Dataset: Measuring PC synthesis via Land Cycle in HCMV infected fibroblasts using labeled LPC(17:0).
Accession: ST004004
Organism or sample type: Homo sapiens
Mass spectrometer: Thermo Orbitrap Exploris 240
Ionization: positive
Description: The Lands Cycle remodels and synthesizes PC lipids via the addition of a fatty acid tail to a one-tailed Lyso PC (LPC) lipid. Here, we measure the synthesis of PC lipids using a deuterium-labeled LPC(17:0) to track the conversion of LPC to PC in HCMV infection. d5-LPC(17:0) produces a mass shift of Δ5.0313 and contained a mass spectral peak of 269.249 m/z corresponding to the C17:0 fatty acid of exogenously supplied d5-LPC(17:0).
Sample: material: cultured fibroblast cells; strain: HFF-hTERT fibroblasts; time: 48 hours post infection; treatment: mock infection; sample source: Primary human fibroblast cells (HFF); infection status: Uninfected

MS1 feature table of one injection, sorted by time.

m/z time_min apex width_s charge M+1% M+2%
792.5750 6.51 9.7e5 5 1 53 11
677.5593 6.52 8.8e6 6 1 41 9
866.5752 6.52 1.2e6 6 1 40 15
366.3731 6.52 7.0e5 5 1 25 -
716.5225 6.53 4.9e6 11 1 48 -
728.5228 6.53 2.7e6 9 1 49 -
1026.6933 6.53 1.1e6 4 1 61 22
699.5413 6.53 1.0e6 5 1 41 -
802.5955 6.53 9.1e5 13 1 54 -
1048.6754 6.53 7.9e5 4 1 78 25
871.5307 6.53 7.0e5 7 1 56 -
862.6249 6.55 1.1e6 4 1 62 16
884.6069 6.55 8.6e5 4 1 46 20
890.5753 6.56 1.5e6 7 1 52 -
895.5308 6.56 9.0e5 7 1 59 -
610.5768 6.56 8.8e5 5 1 42 10
704.5224 6.57 3.4e7 9 1 43 11
689.5593 6.57 4.4e6 7 1 43 10
709.5538 6.57 2.8e6 9 1 49 8
726.5045 6.57 1.6e6 9 1 43 -
719.5695 6.57 1.6e6 6 1 48 -
1060.6753 6.58 7.7e5 4 1 56 20
1038.6934 6.59 9.8e5 4 1 57 25
878.5753 6.62 2.2e6 5 1 51 -
883.5307 6.62 1.5e6 4 1 47 -
429.3727 6.62 1.2e6 4 1 34 -
854.5753 6.62 1.2e6 6 1 56 24
859.5305 6.62 1.1e6 5 1 45 -
601.5191 6.62 1.0e6 5 1 38 -
577.5190 6.62 1.0e6 6 1 41 12
861.5486 6.62 7.9e5 5 1 50 -
837.5487 6.62 7.0e5 6 1 50 -
688.4912 6.64 1.2e6 7 1 50 -
692.5226 6.67 6.2e6 9 1 50 13
697.5539 6.67 1.1e6 9 1 55 16
752.5199 6.70 1.9e6 11 - - -
754.5386 6.70 1.7e6 11 1 53 -
730.5379 6.71 3.8e7 13 1 49 -
462.1465 6.71 1.4e7 5 1 36 21
445.1200 6.71 5.9e6 5 1 37 24
885.5460 6.71 1.6e6 7 1 66 -
715.5747 6.71 1.3e6 9 1 51 -
373.0443 6.71 6.8e5 4 - - -
429.0887 6.72 1.1e7 4 1 33 22
359.0285 6.72 4.2e6 4 1 26 18
880.5909 6.72 2.5e6 8 1 50 18
736.5724 6.72 1.6e6 12 1 25 -
341.0178 6.72 1.1e6 4 1 25 17
863.5646 6.72 8.9e5 7 1 67 21
603.5348 6.73 1.3e6 8 1 44 12
721.5852 6.73 8.1e5 6 1 38 -
691.5748 6.74 2.3e6 6 1 47 -
1040.7086 6.74 1.4e6 4 1 56 23
537.5353 6.74 1.3e6 5 1 34 9
1062.6909 6.74 1.0e6 4 1 68 27
753.5209 6.74 8.2e5 12 - - -
632.5284 6.74 7.3e5 4 - - -
531.4077 6.75 1.7e6 4 1 28 -
742.5381 6.76 4.6e6 12 1 51 -
764.6397 6.77 3.0e6 5 1 52 20
909.5462 6.77 1.7e6 9 1 70 -
627.5342 6.77 1.3e6 6 1 38 -
676.4913 6.77 9.2e5 7 1 38 -
804.5532 6.77 7.9e5 8 1 66 25
703.5746 6.78 1.9e8 6 1 43 10
718.5378 6.78 5.5e7 8 1 46 -
725.5561 6.78 1.4e7 6 1 43 13
530.4413 6.78 7.7e6 9 1 35 -
614.5353 6.78 5.8e6 10 - - -
904.5905 6.78 4.8e6 6 1 46 -
724.5728 6.78 3.9e6 8 - - -
740.5200 6.78 2.4e6 8 1 48 -
535.3967 6.78 1.8e6 10 - - -
887.5630 6.78 1.5e6 6 1 52 -
738.5073 6.78 1.2e6 9 1 55 -
600.5200 6.78 1.0e6 9 - - -
793.5424 6.78 9.1e5 5 1 45 -
572.4882 6.78 8.9e5 9 1 35 -
729.5701 6.79 1.0e6 6 - - -
792.5539 6.79 8.5e5 10 - - -
700.5717 6.81 8.1e5 4 1 68 -
723.5695 6.82 9.7e6 8 - - -
720.5447 6.82 6.4e6 9 1 20 15
369.2999 6.82 5.2e6 10 1 20 3
780.5536 6.82 4.0e6 12 1 57 -
615.5372 6.82 3.6e6 8 1 33 -
875.5646 6.82 1.7e6 5 1 56 -
776.5802 6.82 1.4e6 6 1 49 14
714.5063 6.82 7.1e5 16 - - -
892.5907 6.83 4.7e6 5 1 60 -
897.5460 6.83 2.4e6 5 1 42 -
868.5904 6.83 1.6e6 5 1 57 14
591.5344 6.83 1.0e6 5 1 42 -
851.5640 6.83 8.6e5 5 1 42 -
918.6069 6.83 6.6e5 9 1 62 -
873.5458 6.84 1.0e6 6 1 61 -
702.5071 6.86 3.8e6 7 1 45 -
724.4891 6.88 8.7e5 7 1 51 -
706.5380 6.89 9.5e7 6 1 45 11
711.5694 6.89 5.6e6 6 1 44 10
768.5543 6.89 4.6e6 9 1 48 -
762.5282 6.89 3.1e6 15 1 42 -
767.5612 6.89 1.6e6 12 - - -
784.5100 6.89 8.8e5 14 1 65 24
728.5202 6.91 3.9e6 7 1 50 -
796.5086 6.92 6.8e5 7 1 51 -
766.5353 6.93 4.0e6 11 1 40 -
729.5919 6.93 2.6e6 6 1 49 11
492.4773 6.93 2.2e6 4 1 36 -
744.5535 6.94 8.2e7 11 1 50 13
756.5537 6.94 1.4e7 16 1 53 -
749.5850 6.94 1.3e7 11 1 46 -
510.4878 6.94 9.4e5 3 1 31 -
762.5877 6.94 8.5e5 11 - - -
778.5350 6.95 8.7e5 11 1 45 -
776.5208 6.96 6.7e5 8 1 67 -
727.5725 6.98 6.5e6 7 1 45 -
656.5827 6.98 1.4e6 7 1 51 -
628.5505 6.98 1.0e6 6 - - -
705.5905 6.99 7.2e7 7 1 46 11
586.5040 6.99 1.2e7 6 1 36 8
670.5979 6.99 8.9e6 6 1 38 10
397.3313 6.99 2.7e6 7 1 23 -
591.4595 6.99 2.1e6 7 1 42 -
702.5878 6.99 6.6e5 4 - - -
425.3625 7.00 3.1e6 6 1 26 -
712.4883 7.00 1.3e6 6 1 53 -
818.5699 7.00 8.8e5 7 1 62 -
829.6783 7.00 8.7e5 7 1 54 -
690.5068 7.01 5.8e6 7 1 48 -
754.5355 7.02 1.1e7 7 1 45 -
638.6081 7.02 1.5e6 4 1 44 -
822.5242 7.02 1.2e6 6 1 58 -
894.6057 7.02 1.0e6 10 1 55 -
732.5535 7.03 2.8e8 10 1 47 12
717.5905 7.03 4.4e7 6 1 41 11
737.5848 7.03 1.9e7 10 1 47 8
739.5685 7.03 2.1e6 6 1 66 12
795.5731 7.03 2.1e6 11 - - -
677.5828 7.03 7.2e5 6 1 43 -
240.2686 7.05 2.2e6 5 1 21 -
911.5620 7.06 2.8e6 6 1 57 18
906.6064 7.07 1.5e7 4 1 54 13
794.5694 7.07 5.0e6 11 - - -
629.5502 7.07 4.4e6 4 1 48 12
889.5800 7.07 4.3e6 4 1 51 14
882.6062 7.07 3.7e6 4 1 45 15
777.5478 7.07 2.5e6 8 - - -
788.5439 7.07 2.4e6 10 - - -
518.4930 7.07 2.4e6 4 1 31 -
714.5883 7.07 9.2e5 4 1 28 -
605.5499 7.08 1.8e6 4 1 47 -
865.5794 7.08 1.3e6 4 1 51 -
887.5616 7.08 8.7e5 4 1 46 -
1466.9097 7.08 6.5e5 5 1 98 -
781.5782 7.09 3.2e6 6 - - -
738.5045 7.11 2.9e6 7 1 49 -
789.5451 7.11 1.2e6 20 - - -
716.5224 7.12 3.0e7 6 1 47 -
770.5692 7.12 1.8e7 15 1 45 -
806.5694 7.12 6.7e6 7 1 60 -
764.5221 7.12 5.6e6 4 1 51 -
752.5222 7.12 3.0e6 9 1 55 -
1237.8140 7.12 1.7e6 5 1 72 34
512.5037 7.12 1.5e6 4 1 46 -
762.5942 7.12 1.2e6 10 - - -
932.6226 7.12 1.1e6 4 1 57 -
575.5033 7.12 8.4e5 6 - - -
778.5398 7.12 6.8e5 5 - - -
758.5691 7.13 2.2e8 10 1 50 13
720.5538 7.13 3.4e7 8 1 52 13
763.6004 7.13 2.4e7 10 1 45 12
782.5694 7.13 2.1e7 10 - - -
725.5851 7.13 1.8e7 7 1 43 10
776.5439 7.13 5.3e6 7 - - -
799.6004 7.13 3.6e6 7 1 61 -
787.6004 7.13 2.1e6 12 1 54 -
798.5264 7.13 9.3e5 6 - - -
724.5782 7.13 7.6e5 7 - - -
369.3518 7.13 6.9e5 6 - - -
740.5224 7.14 7.7e6 5 1 48 -
536.5034 7.14 1.6e6 4 1 51 -
554.5141 7.14 7.4e5 3 - - -
1263.8301 7.15 6.2e6 4 1 72 36
722.5125 7.15 4.0e6 4 1 50 10
815.5621 7.15 7.9e5 13 - - -
783.5727 7.16 1.0e7 10 - - -
780.5510 7.16 8.0e6 9 1 48 -
1285.8111 7.16 1.4e6 5 1 65 27
762.5037 7.16 8.0e5 4 - - -
804.5515 7.17 1.0e6 7 1 40 -
266.2841 7.18 9.5e5 5 - - -
848.5394 7.18 7.8e5 9 1 58 -
506.4930 7.19 1.3e6 4 1 37 -
920.6216 7.20 2.2e6 5 1 60 -
903.5955 7.20 7.7e5 4 - - -
925.5777 7.20 7.4e5 5 1 57 -
790.5353 7.21 3.5e6 5 1 60 28
812.5177 7.21 6.6e5 4 1 34 -
741.5878 7.22 4.0e6 7 1 43 -
690.5434 7.22 1.5e6 7 1 57 -
814.5587 7.22 1.2e6 14 - - -
909.6261 7.22 6.9e5 7 1 43 -
719.6061 7.23 5.5e7 6 1 44 12
704.5224 7.23 1.5e7 5 1 40 -
832.5848 7.23 3.4e6 7 1 60 -
709.5536 7.23 2.7e6 6 1 56 -
726.5046 7.23 2.6e6 6 1 46 -
776.6065 7.23 2.1e6 18 - - -
693.5623 7.23 1.7e6 6 1 21 -
766.5379 7.24 1.0e7 6 - - -
754.6108 7.24 1.8e6 9 1 22 -
716.6030 7.24 9.1e5 3 - - -
746.5692 7.28 2.5e8 10 1 48 12
808.5849 7.28 1.8e7 10 1 53 -
536.1651 7.28 1.5e7 4 1 43 25
768.5507 7.28 1.0e7 9 1 48 -
767.5406 7.28 4.6e6 6 - - -
692.5587 7.28 3.0e6 7 - - -
503.1074 7.28 2.6e6 4 1 32 28
788.5186 7.28 1.9e6 6 1 62 -
519.1385 7.28 1.4e6 4 1 37 49
836.5411 7.28 1.2e6 19 - - -
299.0618 7.28 7.5e5 4 - - -
751.6005 7.29 8.0e7 10 1 46 12
731.6060 7.29 1.5e7 7 1 46 10
742.5380 7.29 3.7e6 9 1 55 -
791.5632 7.29 3.1e6 13 - - -
813.6162 7.29 1.9e6 9 1 51 -
830.5669 7.29 9.5e5 7 1 68 -
674.5119 7.30 1.6e6 6 1 33 -
812.5422 7.32 1.9e6 12 - - -
784.5849 7.35 3.4e7 16 1 52 -
730.5382 7.35 3.1e7 6 1 43 -
790.5592 7.35 6.3e6 14 - - -
752.5204 7.35 4.4e6 6 1 55 -
716.5589 7.35 3.6e6 9 1 47 -
820.5851 7.35 1.9e6 8 - - -
692.5227 7.35 1.3e6 4 1 34 -
1525.1014 7.35 7.4e5 5 - - -
774.5020 7.35 6.9e5 3 - - -
1461.0736 7.35 6.8e5 4 - - -
775.5952 7.36 6.1e6 10 - - -
825.6163 7.36 5.0e6 6 - - -
778.5379 7.36 3.0e6 5 1 58 -
792.5560 7.36 2.0e6 6 1 49 -
835.6040 7.36 2.0e6 11 - - -
629.5540 7.36 1.2e6 5 - - -
564.4311 7.36 1.1e6 5 - - -
813.5459 7.36 9.5e5 12 - - -
1518.1453 7.36 7.7e5 4 1 94 -
1502.1154 7.36 6.8e5 4 1 84 -
600.5196 7.37 1.6e6 6 1 43 -
818.5671 7.37 9.8e5 9 1 35 -
589.5185 7.37 7.2e5 6 1 53 -
794.5668 7.38 7.5e6 8 1 49 -
369.2999 7.38 5.1e6 5 1 24 -
794.6256 7.38 1.9e6 5 1 47 -
254.2842 7.38 1.8e6 3 - - -
772.5847 7.39 2.1e8 9 1 52 14
734.5693 7.39 1.5e8 7 1 48 12
777.6161 7.39 4.0e7 10 1 48 12
558.4726 7.39 2.4e7 5 1 35 7
796.5849 7.39 1.9e7 10 1 58 -
739.6007 7.39 1.5e7 7 1 42 11
642.5665 7.39 1.4e7 5 1 40 10
754.5381 7.39 1.3e7 5 1 58 -
397.3313 7.39 1.1e7 5 1 27 4
748.5286 7.39 1.1e7 5 1 53 13
718.5742 7.39 8.3e6 10 1 49 12
756.5509 7.39 6.3e6 7 1 44 -
563.4281 7.39 3.6e6 5 - - -
834.6006 7.39 3.3e6 9 - - -
826.6193 7.39 2.7e6 5 - - -
628.5511 7.39 2.5e6 5 - - -
770.5102 7.39 1.7e6 5 1 67 -
776.5193 7.39 1.6e6 6 1 42 -
425.3626 7.39 1.1e6 6 1 34 -
821.5887 7.39 1.1e6 8 - - -
615.5393 7.39 7.5e5 4 - - -
801.6161 7.40 2.2e7 8 1 53 -
700.5273 7.40 1.3e6 8 1 43 -
736.5291 7.40 1.2e6 5 1 50 -
757.6215 7.40 8.8e5 7 - - -
679.5982 7.40 7.4e5 5 1 55 -
746.5111 7.42 2.4e6 4 1 63 -
560.5009 7.43 3.5e6 3 1 40 -
721.6448 7.43 1.5e6 5 1 56 -
502.4982 7.43 1.4e6 4 1 41 -
564.5156 7.43 1.0e6 4 - - -
625.6241 7.43 7.9e5 4 - - -
665.6360 7.43 7.2e5 4 - - -
520.5086 7.44 2.8e7 4 1 39 6
724.5276 7.44 1.8e7 5 1 46 11
538.5191 7.44 1.0e7 4 1 46 9
639.6398 7.44 2.6e6 4 1 48 -
767.5774 7.45 8.7e5 5 - - -
704.5585 7.45 8.5e5 10 - - -
743.5416 7.46 2.1e6 5 - - -
1506.1405 7.46 7.7e5 11 1 85 -
718.5381 7.47 4.8e7 5 1 41 10
789.6160 7.47 1.4e7 8 1 50 -
723.5694 7.47 1.3e7 5 1 37 -
733.6216 7.47 8.4e6 6 1 41 -
774.5443 7.47 5.6e6 5 1 40 -
1478.1165 7.47 2.1e6 5 1 84 50
763.6271 7.47 2.0e6 5 - - -
577.5188 7.47 1.7e6 5 1 39 -
1527.1992 7.47 1.2e6 5 - - -
1436.0713 7.47 1.1e6 3 1 95 -
1500.0977 7.47 1.1e6 5 - - -
1502.1102 7.47 1.1e6 3 - - -
1532.1637 7.47 9.9e5 7 1 97 -
666.6393 7.47 9.4e5 6 - - -
742.5741 7.47 9.0e5 8 - - -
1441.1016 7.47 8.9e5 3 - - -
1495.1515 7.47 8.3e5 5 - - -
819.6594 7.47 7.1e5 4 - - -
816.5741 7.47 6.6e5 16 - - -
740.5202 7.48 4.5e6 6 1 43 -
744.5893 7.48 3.9e6 11 1 48 -
772.0778 7.48 1.5e6 4 - - -
1458.0526 7.48 7.2e5 5 - - -
680.4798 7.49 2.2e6 5 1 55 -
827.6315 7.49 2.1e6 10 1 59 -
706.5735 7.49 1.6e6 7 1 68 -
1483.1486 7.49 1.2e6 5 - - -
785.0843 7.49 7.8e5 10 - - -
783.6366 7.49 7.7e5 8 - - -
760.5848 7.50 5.8e8 7 1 50 13
765.6160 7.50 1.9e8 8 1 46 13
663.4536 7.50 9.5e6 5 1 40 13
764.6092 7.50 7.5e6 8 - - -
1520.1628 7.50 4.3e6 4 1 78 39
712.5279 7.50 3.4e6 5 1 58 13
822.6007 7.50 3.4e6 7 1 58 -
1525.1932 7.50 2.7e6 4 1 93 -
764.5731 7.50 2.6e6 5 - - -
780.5531 7.50 2.5e6 6 - - -
1501.1023 7.50 1.2e6 4 - - -
735.6281 7.50 1.1e6 5 - - -
798.5398 7.50 1.0e6 6 - - -
1503.1185 7.50 7.5e5 4 - - -
782.5667 7.51 1.7e7 8 1 48 -
768.5895 7.51 2.7e6 9 1 47 -
792.5900 7.51 1.1e6 13 - - -
1510.1185 7.51 1.1e6 2 1 112 -
850.5547 7.51 9.5e5 5 - - -
783.0683 7.51 7.4e5 8 - - -
774.0916 7.51 6.7e5 5 - - -
745.6209 7.52 2.9e6 5 1 44 -
750.5428 7.53 1.4e7 5 1 39 10
688.5274 7.53 3.2e6 7 1 44 -
772.5251 7.53 2.3e6 4 - - -
1359.8482 7.53 1.2e6 5 1 69 -
1265.8455 7.54 2.8e6 5 1 77 41
1287.8278 7.54 8.2e5 5 1 87 -
565.5666 7.55 1.4e6 4 - - -
1120.7720 7.55 1.3e6 4 1 36 -
1337.8672 7.55 1.2e6 4 1 69 -
793.5931 7.55 7.5e5 10 - - -
815.6318 7.57 2.0e6 19 1 54 -
1510.0836 7.57 8.9e5 4 1 90 -
744.5539 7.58 4.4e7 5 1 49 -
766.5369 7.58 6.0e6 7 1 50 -
1488.0998 7.58 1.4e6 3 1 86 42
1504.1328 7.58 1.3e6 5 1 101 -
1530.1502 7.58 1.1e6 4 1 113 -
786.6004 7.59 2.6e8 8 1 52 -
791.6317 7.59 2.0e7 10 - - -
798.6004 7.59 1.3e7 17 - - -
809.5860 7.59 4.9e6 9 - - -
792.5540 7.59 3.1e6 4 1 45 -
730.5743 7.59 2.0e6 11 1 68 -
603.5345 7.59 9.6e5 6 1 45 -
818.6056 7.59 9.3e5 8 - - -
707.5420 7.59 9.3e5 4 - - -
1573.1975 7.59 7.9e5 3 - - -
1546.1784 7.59 7.8e5 9 1 104 72
562.5166 7.60 7.9e5 4 - - -
540.5348 7.61 7.8e6 4 1 41 9
776.5609 7.61 1.2e6 5 1 51 -
788.6068 7.62 3.7e7 8 - - -
808.5825 7.62 9.8e6 10 - - -
792.6352 7.62 8.9e6 10 1 29 -
799.6036 7.62 7.1e6 18 - - -
762.5456 7.62 5.7e6 5 1 48 13
834.6007 7.62 3.4e6 7 - - -
714.5432 7.62 2.0e6 7 - - -
784.5254 7.63 1.1e6 5 1 51 -
641.6555 7.63 7.6e5 4 1 45 -
748.5851 7.64 4.2e7 9 1 49 13
753.6164 7.64 2.7e7 9 1 50 12
768.5537 7.64 2.0e7 5 1 47 -
794.6057 7.64 5.0e6 7 1 47 -
790.5343 7.64 3.3e6 4 1 44 -
810.6006 7.65 1.9e7 18 1 52 -
732.5899 7.65 5.7e6 10 1 43 11
715.5468 7.65 7.7e5 8 - - -
756.5885 7.65 6.8e5 13 - - -
